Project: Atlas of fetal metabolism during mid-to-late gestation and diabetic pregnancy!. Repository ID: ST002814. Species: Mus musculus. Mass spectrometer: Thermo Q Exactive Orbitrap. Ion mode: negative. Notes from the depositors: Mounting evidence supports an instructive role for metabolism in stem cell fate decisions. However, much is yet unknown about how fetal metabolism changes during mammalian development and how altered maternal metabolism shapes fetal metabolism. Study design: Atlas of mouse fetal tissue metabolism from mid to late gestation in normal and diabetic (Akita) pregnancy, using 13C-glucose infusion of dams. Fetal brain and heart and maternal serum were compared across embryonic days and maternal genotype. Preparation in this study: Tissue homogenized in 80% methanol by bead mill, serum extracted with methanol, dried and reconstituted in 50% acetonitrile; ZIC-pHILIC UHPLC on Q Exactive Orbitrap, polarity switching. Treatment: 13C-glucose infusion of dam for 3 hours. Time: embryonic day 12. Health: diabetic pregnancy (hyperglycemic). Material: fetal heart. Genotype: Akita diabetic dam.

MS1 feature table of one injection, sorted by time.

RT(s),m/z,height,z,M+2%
581,470.0511,2.9e4,-,-
581,259.0355,2.9e4,-,-
581,543.9322,2.7e4,-,-
581,460.9945,2.5e4,-,-
581,549.9354,2.4e4,-,-
581,135.0239,2.3e4,-,-
581,184.9887,2.2e4,-,-
581,787.9942,2.1e4,-,-
581,267.0454,1.9e4,-,-
581,200.0022,1.7e4,-,-
581,158.9236,1.5e4,-,-
581,457.9840,1.4e4,-,-
581,641.9096,1.4e4,-,-
581,270.0279,1.4e4,-,-
581,228.2036,1.3e4,-,-
581,138.9784,1.3e4,-,-
581,422.9843,1.3e4,-,-
585,519.0495,1.9e5,1,-
585,363.0180,1.8e5,-,-
585,525.0696,1.2e5,1,16
585,154.9969,1.0e5,-,-
585,378.9795,9.8e4,1,17
585,522.0593,8.6e4,1,-
585,317.0975,8.6e4,-,-
585,742.0654,7.7e4,1,-
585,182.9909,7.3e4,-,-
585,521.0560,7.2e4,-,-
585,160.9605,7.0e4,-,-
585,313.0335,4.5e4,-,-
585,416.9643,4.1e4,-,-
585,281.0031,4.1e4,-,-
585,415.0741,3.7e4,-,-
585,524.0664,3.5e4,-,-
585,220.9818,3.1e4,-,-
585,384.9998,2.7e4,-,-
585,162.9672,2.5e4,-,-
585,309.5051,2.4e4,-,-
585,470.1079,2.4e4,-,-
585,511.0024,2.4e4,-,-
585,336.9985,2.1e4,-,-
585,210.0030,1.7e4,-,-
585,212.9530,1.7e4,-,-
585,182.9412,1.4e4,-,-
585,187.0596,1.1e4,-,-
588,241.0583,1.5e5,1,-
588,155.0081,7.2e4,-,-
588,208.0237,6.6e4,-,-
588,302.1458,3.0e4,-,-
588,393.0059,2.6e4,-,-
588,400.9613,2.0e4,-,-
588,381.9902,2.0e4,-,-
588,164.0336,1.8e4,-,-
588,373.0986,1.8e4,-,-
588,498.9380,1.7e4,-,-
588,330.0218,1.1e4,-,-
592,184.9840,1.2e5,-,-
592,274.1398,8.2e4,-,-
592,225.0139,7.2e4,-,-
592,349.0525,5.8e4,-,-
592,215.0547,4.8e4,-,-
592,136.0136,4.3e4,-,-
592,235.0235,4.0e4,-,-
592,187.9942,3.7e4,-,-
592,165.0288,2.1e4,-,-
592,647.9126,2.0e4,-,-
592,227.0183,1.8e4,-,-
595,223.0234,2.0e5,1,-
595,118.9969,9.6e4,-,-
595,149.0074,6.5e4,-,-
595,224.0186,4.3e4,-,-
595,179.0084,3.5e4,-,-
595,563.1102,2.5e4,-,-
595,179.0335,1.7e4,-,-
595,232.8921,1.5e4,-,-
595,339.0348,1.4e4,-,-
595,174.9163,1.2e4,-,-
595,206.0195,1.2e4,-,-
598,285.0717,1.0e5,-,-
598,326.9792,9.0e4,-,-
598,158.9424,7.8e4,-,-
598,154.9734,7.7e4,-,-
598,136.9604,7.0e4,-,-
598,288.0826,6.7e4,-,-
598,183.0285,5.2e4,-,-
598,222.9983,5.0e4,-,-
598,238.9090,3.8e4,-,-
598,151.0364,3.7e4,-,-
598,286.0121,3.7e4,-,-
598,156.9415,3.6e4,-,-
598,224.9145,3.6e4,-,-
598,192.9181,3.2e4,-,-
598,325.0640,3.0e4,-,-
598,249.0141,2.5e4,-,-
598,188.9379,2.5e4,-,-
598,136.9480,2.4e4,-,-
598,260.8912,2.4e4,-,-
598,428.0142,1.8e4,-,-
598,185.0269,1.7e4,-,-
598,252.9231,1.7e4,-,-
598,330.0381,1.6e4,-,-
